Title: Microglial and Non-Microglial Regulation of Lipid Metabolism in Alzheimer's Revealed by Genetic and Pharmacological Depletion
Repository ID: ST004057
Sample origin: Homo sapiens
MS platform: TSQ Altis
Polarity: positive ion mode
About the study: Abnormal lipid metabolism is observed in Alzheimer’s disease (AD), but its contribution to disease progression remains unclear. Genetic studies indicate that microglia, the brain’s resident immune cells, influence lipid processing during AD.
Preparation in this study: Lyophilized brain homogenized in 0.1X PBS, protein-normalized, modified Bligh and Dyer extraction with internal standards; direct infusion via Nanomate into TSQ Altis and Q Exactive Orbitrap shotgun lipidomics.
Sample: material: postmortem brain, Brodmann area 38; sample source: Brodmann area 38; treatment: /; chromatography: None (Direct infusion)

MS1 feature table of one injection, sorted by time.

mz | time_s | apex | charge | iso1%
709.7 | 4 | 2.3e5 | - | -
654.9 | 5 | 2.0e5 | - | -
675.9 | 8 | 3.8e5 | - | -
777.0 | 9 | 1.9e5 | - | -
